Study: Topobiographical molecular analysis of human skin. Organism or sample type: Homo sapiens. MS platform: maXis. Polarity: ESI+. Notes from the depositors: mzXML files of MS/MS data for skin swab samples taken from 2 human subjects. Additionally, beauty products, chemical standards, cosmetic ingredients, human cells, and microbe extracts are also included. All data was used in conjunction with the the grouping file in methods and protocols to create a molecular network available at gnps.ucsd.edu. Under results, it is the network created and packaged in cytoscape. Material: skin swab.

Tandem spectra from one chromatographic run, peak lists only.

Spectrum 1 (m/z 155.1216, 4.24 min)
"mz","relative abundance"
"153.0930","0.09"
"153.0709","0.07"
"145.0199","0.06"
"139.0058","0.11"
"138.1054","0.06"
"137.0947","0.40"
"136.9884","0.07"
"135.0845","0.05"
"126.9738","0.06"
"126.0948","0.07"
"126.0457","0.07"
"123.0810","0.06"
"119.0842","0.09"
"117.0680","0.06"
"111.0807","0.08"
"110.1046","0.21"
"110.0721","0.06"
"109.1499","0.08"
"109.1006","1.00"
"109.0643","0.11"
"107.8761","0.07"
"107.0852","0.22"
"105.0716","0.06"
"105.0016","0.08"
"99.0445","0.05"
"96.0573","0.10"
"95.0867","0.12"
"95.0458","0.06"
"93.0701","0.06"
"91.0536","0.06"
"78.9549","0.07"

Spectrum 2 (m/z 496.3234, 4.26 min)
"mz","relative abundance"
"494.2482","0.10"
"494.2102","0.11"
"481.2775","0.12"
"480.2533","0.21"
"479.2530","0.30"
"437.1668","0.08"
"435.1581","0.13"
"434.2142","0.24"
"433.2077","0.45"
"417.2120","0.29"
"391.2025","0.12"
"373.1876","0.10"
"369.1591","0.08"
"355.1696","0.14"
"313.0437","0.08"
"281.1149","0.10"
"279.1048","0.08"
"264.1509","0.23"
"263.1471","0.86"
"261.1107","1.00"
"259.0932","0.08"
"218.1083","0.17"
"217.1060","0.79"
"202.1131","0.14"
"201.1134","0.49"
"195.1359","0.08"
"173.0826","0.19"
"167.1071","0.11"
"167.0746","0.13"
"157.0843","0.52"
"155.0712","0.42"
"129.0903","0.10"
"121.1015","0.08"
"112.0491","0.08"
"111.0449","0.29"
"101.0566","0.12"

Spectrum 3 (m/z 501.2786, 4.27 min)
"mz","relative abundance"
"465.2982","0.09"
"452.0255","0.07"
"406.1752","0.07"
"401.1896","0.15"
"397.2011","0.07"
"390.1788","0.08"
"383.1646","0.09"
"337.1036","0.07"
"334.1036","0.07"
"306.1237","0.08"
"303.2119","0.07"
"303.1289","0.08"
"299.1495","0.07"
"275.0868","0.07"
"270.1329","0.08"
"267.1503","0.10"
"263.1172","0.11"
"263.0719","0.07"
"262.1164","0.32"
"261.1078","1.00"
"259.0913","0.06"
"253.1030","0.06"
"238.1041","0.08"
"237.0896","0.06"
"233.1293","0.07"
"219.0819","0.07"
"200.1140","0.10"
"191.0853","0.07"
"183.1062","0.07"
"181.0537","0.08"
"175.1025","0.07"
"151.1141","0.10"
"141.0180","0.07"
"137.0605","0.11"
"123.0766","0.08"
"107.0907","0.08"

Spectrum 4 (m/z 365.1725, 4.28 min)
"mz","relative abundance"
"363.2841","0.52"
"363.2097","1.00"
"363.1779","0.39"
"347.1981","0.32"
"346.2121","0.43"
"346.0936","0.43"
"345.1473","0.43"
"341.0996","0.45"
"303.2224","0.45"
"303.1531","0.52"
"302.1223","0.43"
"296.1182","0.52"
"292.1557","0.61"
"283.1955","0.52"
"274.1246","0.52"
"267.0893","0.52"
"247.1535","0.50"
"245.1259","0.45"
"243.0973","0.80"
"214.0638","0.68"
"210.0738","0.52"
"203.1037","0.48"
"192.1091","0.50"
"183.1465","0.50"
"181.0858","0.57"
"179.0979","0.48"
"167.9830","0.55"
"167.1028","0.55"
"165.1295","0.52"
"153.0896","0.86"
"136.0777","0.43"
"131.0865","0.59"
"123.0413","0.59"
"100.0758","0.45"

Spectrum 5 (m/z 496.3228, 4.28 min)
"mz","relative abundance"
"493.3131","0.19"
"438.1703","0.11"
"437.1795","0.20"
"433.1994","0.15"
"400.1551","0.10"
"378.1796","0.10"
"349.1483","0.09"
"339.2294","0.09"
"337.1926","0.12"
"324.1241","0.10"
"311.2169","0.09"
"307.1927","0.09"
"305.2060","0.09"
"283.1688","0.10"
"281.1748","0.09"
"263.1500","0.16"
"261.1098","1.00"
"256.1170","0.10"
"249.1483","0.09"
"217.1044","0.13"
"215.1531","0.08"
"211.0605","0.08"
"180.0785","0.09"
"177.1104","0.11"
"175.1130","0.10"
"157.0820","0.15"
"139.0463","0.08"
"123.1171","0.08"
"121.1018","0.08"
"120.0796","0.08"
"119.0881","0.09"
"115.0545","0.09"
"111.0422","0.13"
"105.0736","0.08"
"101.0608","0.13"
"95.0524","0.09"

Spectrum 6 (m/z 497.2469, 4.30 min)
"mz","relative abundance"
"495.2892","0.07"
"495.1908","0.14"
"461.2854","0.08"
"433.0906","0.08"
"367.2169","0.07"
"342.0881","0.07"
"337.1069","0.13"
"314.1703","0.08"
"295.2189","0.07"
"295.1335","0.09"
"293.1736","0.08"
"287.0733","0.08"
"283.1386","0.07"
"261.1084","1.00"
"258.0905","0.08"
"256.1711","0.07"
"253.1789","0.07"
"216.0932","0.08"
"213.1048","0.08"
"206.0813","0.08"
"189.0868","0.07"
"188.9228","0.08"
"183.1085","0.13"
"179.0074","0.08"
"147.0911","0.07"
"147.0525","0.07"
"142.0723","0.08"
"141.0959","0.08"
"141.0699","0.08"
"133.0286","0.08"
"131.0832","0.12"
"123.0831","0.07"
"114.0649","0.07"
"113.0626","0.07"
"111.0840","0.07"
"109.1007","0.09"

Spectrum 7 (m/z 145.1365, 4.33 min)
"mz","relative abundance"
"135.1052","0.12"
"128.0627","0.11"
"119.0838","0.11"
"118.0896","0.09"
"117.0900","1.00"
"116.0748","0.08"
"115.0746","0.36"
"110.1054","0.11"
"109.1000","0.36"
"104.0772","0.18"
"103.0753","0.80"
"101.0628","0.19"
"99.0797","0.11"
"99.0402","0.14"

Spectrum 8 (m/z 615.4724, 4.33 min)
"mz","relative abundance"
"613.3529","0.10"
"545.9758","0.11"
"508.3463","0.10"
"490.3073","0.30"
"489.3754","0.10"
"489.3076","0.47"
"471.3004","0.35"
"446.9499","0.10"
"435.2366","0.09"
"421.1810","0.09"
"413.2463","0.10"
"383.2189","0.10"
"381.2209","0.15"
"365.2079","0.14"
"364.2122","0.37"
"363.2044","1.00"
"357.7193","0.09"
"345.1924","0.51"
"327.1847","0.46"
"326.0372","0.10"
"319.1292","0.11"
"318.1724","0.10"
"315.1860","0.10"
"295.1164","0.10"
"259.0880","0.16"
"249.0599","0.10"
"244.1555","0.09"
"237.1005","0.72"
"219.0878","0.38"
"202.0840","0.18"
"201.0793","0.37"
"194.1455","0.10"
"183.0700","0.60"
"172.1263","0.10"
"161.1172","0.09"
"125.0942","0.10"

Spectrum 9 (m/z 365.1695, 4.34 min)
"mz","relative abundance"
"363.2066","1.00"
"347.1715","0.27"
"327.1817","0.25"
"322.1891","0.21"
"292.1996","0.21"
"277.2112","0.23"
"243.1004","0.21"
"237.0992","0.37"
"233.1566","0.20"
"229.1227","0.20"
"227.0760","0.21"
"219.1348","0.20"
"219.0945","0.21"
"216.0611","0.21"
"210.1025","0.21"
"209.0548","0.21"
"207.0758","0.24"
"201.1277","0.20"
"201.0845","0.42"
"197.0095","0.21"
"195.0802","0.24"
"192.1063","0.24"
"189.0813","0.20"
"181.0643","0.21"
"173.1346","0.25"
"173.1163","0.20"
"166.0326","0.21"
"163.0435","0.21"
"151.1140","0.21"
"135.0798","0.22"
"133.1043","0.27"
"128.9880","0.21"
"119.0881","0.38"
"117.0561","0.23"
"110.9740","0.28"
"105.0735","0.21"

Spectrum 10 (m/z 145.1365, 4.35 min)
"mz","relative abundance"
"133.0539","0.11"
"127.1095","0.25"
"127.0724","0.12"
"125.0965","0.13"
"124.0490","0.11"
"118.0938","0.11"
"117.0922","0.89"
"115.0757","0.32"
"109.0996","0.31"
"105.0797","0.11"
"104.0773","0.13"
"103.0753","1.00"
"98.1045","0.12"
"98.0690","0.11"
"97.0664","0.13"

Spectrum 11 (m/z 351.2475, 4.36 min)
"mz","relative abundance"
"349.1944","1.00"
"345.2065","0.46"
"332.1983","0.42"
"331.2108","0.44"
"326.7630","0.38"
"322.1821","0.38"
"313.1456","0.40"
"307.1160","0.42"
"306.2038","0.38"
"303.1081","0.40"
"297.1833","0.62"
"296.2003","0.38"
"287.9466","0.44"
"285.1060","0.44"
"275.1923","0.38"
"256.2316","0.58"
"256.1107","0.40"
"248.1360","0.40"
"248.0984","0.79"
"247.1285","0.40"
"247.0910","0.40"
"231.0695","0.42"
"223.0433","0.42"
"220.1073","0.44"
"212.9858","0.50"
"207.1188","0.38"
"203.0736","0.40"
"199.0578","0.40"
"165.0945","0.42"
"155.0675","0.44"
"153.0586","0.38"
"152.1154","0.40"
"139.0721","0.40"
"127.0791","0.50"
"114.0628","0.42"
"107.0866","0.40"

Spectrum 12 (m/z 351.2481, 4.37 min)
"mz","relative abundance"
"349.2003","1.00"
"349.1600","0.30"
"335.1911","0.47"
"334.0454","0.32"
"331.1882","0.32"
"326.2169","0.33"
"315.1967","0.30"
"306.2142","0.45"
"305.2164","0.32"
"291.1947","0.33"
"290.1608","0.29"
"269.1143","0.36"
"261.1276","0.33"
"259.1265","0.29"
"257.0948","0.33"
"254.1290","0.38"
"236.1232","0.29"
"236.0987","0.29"
"231.2086","0.38"
"228.1290","0.35"
"225.0462","0.29"
"225.0194","0.29"
"218.1220","0.39"
"215.1036","0.32"
"214.1510","0.30"
"196.0702","0.30"
"187.0772","0.30"
"185.1134","0.33"
"183.0981","0.33"
"160.9860","0.30"
"156.1093","0.36"
"155.1046","0.32"
"139.1073","0.30"
"129.0728","0.35"
"123.0148","0.32"
"109.0731","0.44"
